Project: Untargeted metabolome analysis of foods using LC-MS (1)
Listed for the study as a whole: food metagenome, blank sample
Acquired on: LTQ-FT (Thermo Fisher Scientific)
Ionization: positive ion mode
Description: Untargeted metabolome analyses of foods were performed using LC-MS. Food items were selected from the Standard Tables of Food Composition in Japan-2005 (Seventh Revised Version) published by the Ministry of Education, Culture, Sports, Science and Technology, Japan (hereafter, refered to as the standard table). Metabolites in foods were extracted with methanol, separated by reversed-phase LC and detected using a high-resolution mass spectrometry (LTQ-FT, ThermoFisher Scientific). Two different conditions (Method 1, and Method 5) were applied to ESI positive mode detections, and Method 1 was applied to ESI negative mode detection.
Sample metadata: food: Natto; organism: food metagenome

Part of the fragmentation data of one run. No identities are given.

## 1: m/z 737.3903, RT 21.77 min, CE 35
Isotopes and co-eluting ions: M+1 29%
349.255, 4
367.351, 46
480.271, 8
564.375, 9
582.525, 12
600.354, 12
701.528, 9
719.483, 100

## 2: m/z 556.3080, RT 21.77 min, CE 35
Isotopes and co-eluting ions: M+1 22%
226.062, 5
341.236, 3
358.300, 100
538.338, 4
539.405, 4

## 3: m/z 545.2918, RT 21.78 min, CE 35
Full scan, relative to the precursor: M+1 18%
199.013, 4
200.946, 4
240.895, 6
258.074, 22
270.031, 6
276.186, 14
300.088, 4
329.291, 9
347.153, 43
371.177, 21
381.214, 4
381.988, 4
399.209, 100
430.248, 5
437.733, 5
510.226, 5
523.002, 3
527.283, 25
528.285, 16
536.687, 12

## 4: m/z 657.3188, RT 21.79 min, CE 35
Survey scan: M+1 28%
227.161, 6
244.153, 74
286.086, 10
303.339, 8
312.193, 4
315.055, 10
354.272, 4
355.160, 15
372.287, 4
394.295, 4
396.352, 5
397.253, 13
414.231, 100
422.356, 12
443.518, 4
459.401, 6
460.214, 27
461.409, 17
465.480, 5
511.464, 12
551.306, 25
552.299, 17
557.362, 30
558.363, 19
611.008, 4
638.363, 20
639.553, 38
640.472, 23

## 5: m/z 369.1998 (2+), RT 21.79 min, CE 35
360.301, 100

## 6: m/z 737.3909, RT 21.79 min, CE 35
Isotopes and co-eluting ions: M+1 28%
367.289, 46
480.384, 8
564.452, 9
582.395, 11
600.398, 7
701.511, 5
719.451, 100

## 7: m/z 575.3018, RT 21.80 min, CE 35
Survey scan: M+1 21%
216.998, 11
227.006, 8
258.271, 10
313.189, 11
330.135, 6
331.185, 36
342.200, 6
349.205, 56
357.334, 4
375.263, 4
402.444, 7
408.750, 5
415.185, 9
425.343, 15
443.170, 92
458.486, 5
459.401, 7
460.435, 5
462.327, 5
478.857, 5
485.979, 5
529.687, 4
539.684, 9
555.799, 5
556.612, 30
557.378, 100
558.358, 37
567.442, 4

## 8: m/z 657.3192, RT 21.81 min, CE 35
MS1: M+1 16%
200.145, 6
215.125, 5
226.045, 6
227.242, 9
244.132, 100
286.041, 8
315.246, 13
326.165, 5
345.156, 5
355.158, 7
372.148, 5
396.242, 12
397.122, 8
414.180, 91
422.340, 18
423.272, 6
443.335, 6
460.283, 45
461.434, 19
488.561, 7
551.418, 41
552.375, 25
557.292, 54
558.415, 46
614.498, 6
638.318, 18
639.257, 43
640.392, 28

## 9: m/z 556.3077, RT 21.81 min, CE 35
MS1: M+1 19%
226.125, 4
358.219, 100
538.293, 4
539.415, 5

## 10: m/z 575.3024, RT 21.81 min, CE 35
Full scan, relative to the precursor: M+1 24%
199.066, 6
217.020, 6
227.090, 10
258.209, 7
261.205, 5
314.330, 5
330.158, 4
331.123, 26
332.346, 4
342.312, 4
347.392, 4
349.131, 63
396.957, 7
402.333, 3
425.182, 15
428.300, 6
442.750, 15
443.414, 65
460.234, 9
462.332, 7
468.826, 4
470.428, 4
539.567, 10
540.428, 3
553.852, 4
557.219, 100
558.323, 23

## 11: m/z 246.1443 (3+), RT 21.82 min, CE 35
184.172, 7
200.107, 8
211.248, 8
225.507, 9
228.092, 82
229.058, 100
240.470, 27
270.145, 20
353.244, 20

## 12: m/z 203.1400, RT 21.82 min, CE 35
86.032, 9
131.965, 100
157.081, 50
174.810, 4
184.933, 55

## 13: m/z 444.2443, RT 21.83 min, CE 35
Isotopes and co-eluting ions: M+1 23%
169.092, 4
197.030, 10
202.984, 7
230.176, 9
242.096, 3
244.121, 36
268.208, 13
297.320, 7
325.255, 22
327.065, 3
345.271, 44
382.354, 16
408.410, 4
425.324, 5
426.241, 100
427.257, 8

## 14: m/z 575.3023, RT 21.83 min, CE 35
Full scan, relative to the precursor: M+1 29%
199.177, 3
217.020, 4
227.085, 7
313.157, 10
329.968, 10
331.134, 37
341.240, 9
342.222, 6
346.786, 3
349.231, 54
389.813, 4
398.144, 4
425.113, 18
428.329, 8
429.273, 4
442.342, 12
443.244, 76
460.366, 8
462.239, 9
486.370, 5
539.246, 9
540.429, 6
556.446, 17
557.339, 100
558.254, 26
565.688, 5

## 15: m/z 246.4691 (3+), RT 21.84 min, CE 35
184.131, 6
200.079, 10
211.285, 10
225.528, 8
228.070, 88
229.126, 100
240.497, 31
270.126, 20
353.203, 22
367.308, 4

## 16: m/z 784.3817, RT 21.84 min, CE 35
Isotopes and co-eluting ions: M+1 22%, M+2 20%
355.204, 4
422.414, 7
442.351, 4
452.313, 12
523.344, 8
533.338, 6
551.324, 49
570.349, 5
571.382, 4
588.320, 79
620.378, 19
638.362, 36
667.374, 3
668.312, 3
685.499, 100
748.026, 5
749.056, 4
765.742, 8
766.413, 33
767.499, 18

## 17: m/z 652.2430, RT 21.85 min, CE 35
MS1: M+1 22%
310.285, 7
311.257, 5
454.108, 4
455.224, 6
472.176, 9
473.211, 19
598.178, 4
599.300, 11
616.171, 3
617.227, 26
634.321, 32
635.243, 100

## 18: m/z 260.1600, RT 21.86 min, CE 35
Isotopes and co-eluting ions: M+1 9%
242.157, 100
243.089, 87

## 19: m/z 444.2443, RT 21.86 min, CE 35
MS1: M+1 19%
169.004, 5
197.039, 11
203.118, 6
230.192, 9
244.188, 40
268.193, 15
297.221, 11
325.257, 23
327.186, 6
345.238, 39
382.421, 15
408.346, 4
426.220, 100
427.167, 9
435.215, 4

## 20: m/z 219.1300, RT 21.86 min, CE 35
131.955, 36
173.037, 75
201.016, 100

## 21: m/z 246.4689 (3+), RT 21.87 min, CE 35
163.039, 3
184.115, 8
200.073, 10
211.290, 11
225.544, 12
228.088, 84
229.120, 100
236.596, 4
240.453, 36
270.219, 24
353.306, 25
367.302, 4

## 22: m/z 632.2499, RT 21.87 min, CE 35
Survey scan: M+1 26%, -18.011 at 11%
388.258, 5
482.277, 6
499.325, 28
500.293, 9
517.220, 100
518.410, 3
613.518, 4
614.351, 28
615.309, 8

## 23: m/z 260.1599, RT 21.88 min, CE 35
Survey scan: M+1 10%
242.237, 100
243.223, 68
251.758, 4

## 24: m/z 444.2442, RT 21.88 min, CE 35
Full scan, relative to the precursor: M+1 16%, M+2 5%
169.059, 6
197.055, 14
203.044, 4
230.013, 8
244.112, 44
268.192, 13
297.253, 11
325.265, 27
327.220, 4
345.194, 45
382.294, 13
408.357, 7
426.228, 100
427.254, 7
434.887, 4

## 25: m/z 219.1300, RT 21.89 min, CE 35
131.991, 40
173.105, 70
201.028, 100

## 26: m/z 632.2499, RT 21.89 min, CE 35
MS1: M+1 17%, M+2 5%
388.203, 6
482.267, 4
499.229, 26
500.262, 11
517.184, 100
518.252, 4
613.534, 5
614.365, 21
615.336, 8

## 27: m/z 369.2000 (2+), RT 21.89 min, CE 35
360.420, 100

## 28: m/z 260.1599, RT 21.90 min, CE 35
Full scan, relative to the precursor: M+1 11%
242.159, 100
243.102, 91

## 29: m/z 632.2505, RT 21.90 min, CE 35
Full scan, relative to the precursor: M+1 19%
388.210, 7
499.225, 29
500.260, 14
517.212, 100
518.183, 3
613.735, 6
614.346, 23
615.259, 10

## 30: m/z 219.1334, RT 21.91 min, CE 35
132.025, 39
173.024, 73
200.982, 100

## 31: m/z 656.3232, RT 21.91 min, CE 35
226.016, 4
355.268, 10
394.432, 4
422.326, 12
442.116, 5
443.385, 4
452.344, 5
460.308, 59
523.591, 3
551.333, 59
557.350, 100
612.458, 3
620.400, 4
638.412, 37
639.354, 7

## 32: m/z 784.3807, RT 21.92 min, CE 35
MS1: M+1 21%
323.239, 6
345.290, 3
355.335, 3
422.339, 11
424.220, 3
442.194, 7
452.245, 12
454.417, 3
523.443, 9
533.428, 5
539.297, 3
551.392, 62
570.255, 5
588.279, 80
588.881, 5
592.382, 4
620.380, 25
638.417, 38
667.384, 4
668.466, 3
685.391, 100
737.489, 4
749.490, 3
766.353, 47
767.413, 37

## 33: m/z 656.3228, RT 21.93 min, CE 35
226.082, 4
355.303, 8
394.293, 5
422.303, 15
442.338, 4
443.190, 4
452.315, 4
460.282, 59
551.328, 73
557.357, 100
638.388, 23
639.364, 7

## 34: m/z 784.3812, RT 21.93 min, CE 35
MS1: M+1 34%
323.312, 3
355.260, 7
422.364, 8
424.232, 4
442.238, 5
452.371, 9
523.463, 9
533.311, 6
551.407, 41
570.305, 8
571.314, 5
588.376, 64
620.415, 24
638.385, 34
685.439, 100
748.192, 7
766.340, 36
767.472, 16

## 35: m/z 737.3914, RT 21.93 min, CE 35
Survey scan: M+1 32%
349.371, 4
367.244, 54
368.308, 20
480.372, 12
481.432, 7
564.389, 8
565.397, 8
582.385, 7
583.363, 5
600.413, 8
601.485, 6
608.446, 3
701.467, 4
702.550, 6
719.467, 87
720.512, 100

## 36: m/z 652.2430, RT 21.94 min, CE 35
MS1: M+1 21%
310.090, 8
311.143, 4
454.168, 3
455.177, 5
472.183, 9
473.266, 15
598.362, 3
599.284, 11
616.506, 3
617.172, 14
634.162, 22
635.159, 100

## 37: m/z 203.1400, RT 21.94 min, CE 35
85.921, 7
131.977, 100
156.976, 54
184.917, 55

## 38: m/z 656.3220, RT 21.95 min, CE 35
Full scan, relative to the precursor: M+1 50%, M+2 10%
226.051, 9
355.269, 6
394.290, 6
422.347, 9
442.445, 5
452.376, 5
460.284, 54
523.276, 7
533.304, 3
534.389, 3
551.413, 62
557.342, 100
620.365, 5
638.402, 25
639.344, 10

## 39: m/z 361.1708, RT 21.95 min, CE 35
175.008, 13
213.133, 6
230.075, 18
244.148, 6
256.085, 4
285.261, 9
286.208, 3
297.257, 13
324.994, 42
343.140, 100
344.144, 6
352.025, 4

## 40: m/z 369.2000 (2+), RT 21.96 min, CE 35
360.351, 100

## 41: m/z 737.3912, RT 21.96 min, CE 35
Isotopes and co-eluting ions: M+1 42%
367.295, 38
368.318, 14
480.292, 7
481.341, 6
564.379, 7
565.376, 8
582.457, 4
583.513, 9
600.534, 6
601.483, 6
701.777, 3
702.618, 8
719.450, 37
720.483, 100

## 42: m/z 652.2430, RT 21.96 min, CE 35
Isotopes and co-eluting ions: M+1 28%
292.169, 3
293.334, 6
310.176, 11
311.164, 10
454.076, 4
455.155, 9
472.268, 16
473.185, 15
490.560, 4
599.224, 13
616.394, 8
617.182, 22
634.323, 37
635.297, 100

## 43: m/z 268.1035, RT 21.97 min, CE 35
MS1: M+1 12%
135.996, 48
151.947, 100

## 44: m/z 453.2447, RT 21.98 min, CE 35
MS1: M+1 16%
223.199, 11
251.120, 100
435.238, 10

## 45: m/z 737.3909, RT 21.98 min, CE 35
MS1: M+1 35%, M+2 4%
367.226, 44
368.310, 17
480.277, 9
481.447, 9
564.339, 7
565.473, 8
582.428, 9
583.432, 10
600.376, 10
601.459, 7
609.409, 3
701.448, 4
702.411, 7
719.463, 69
720.457, 100

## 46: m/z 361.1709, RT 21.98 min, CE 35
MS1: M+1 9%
175.102, 16
212.989, 11
230.016, 11
241.052, 3
244.068, 5
285.117, 17
286.192, 6
297.226, 13
325.044, 46
342.368, 17
343.124, 100
344.073, 8
351.793, 5
353.157, 4

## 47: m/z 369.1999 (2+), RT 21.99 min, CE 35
360.430, 100

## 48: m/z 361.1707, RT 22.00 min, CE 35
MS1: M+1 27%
146.924, 4
175.060, 16
213.113, 8
230.029, 14
241.088, 4
244.078, 6
285.117, 17
286.104, 5
297.152, 13
325.047, 57
342.290, 17
343.172, 100
344.136, 8
352.307, 3

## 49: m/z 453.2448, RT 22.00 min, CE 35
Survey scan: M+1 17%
223.181, 13
251.205, 100
435.323, 8

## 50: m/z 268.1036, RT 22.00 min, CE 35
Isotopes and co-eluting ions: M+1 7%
136.043, 100
152.006, 60
229.105, 4
232.127, 3
243.921, 5
244.793, 11
249.963, 9
259.193, 12
259.797, 6
261.901, 3

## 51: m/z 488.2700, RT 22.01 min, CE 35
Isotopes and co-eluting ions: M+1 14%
147.042, 29
227.026, 5
229.023, 23
243.132, 7
243.948, 5
260.154, 100
262.300, 5
276.118, 5
318.262, 77
324.089, 14
341.384, 11
342.212, 50
356.414, 12
357.411, 7
359.221, 4
373.419, 5
374.334, 6
375.265, 7
383.417, 9
399.191, 4
445.439, 8
452.199, 15
453.279, 12
469.768, 37
470.373, 62
471.382, 19
478.802, 11
479.500, 7
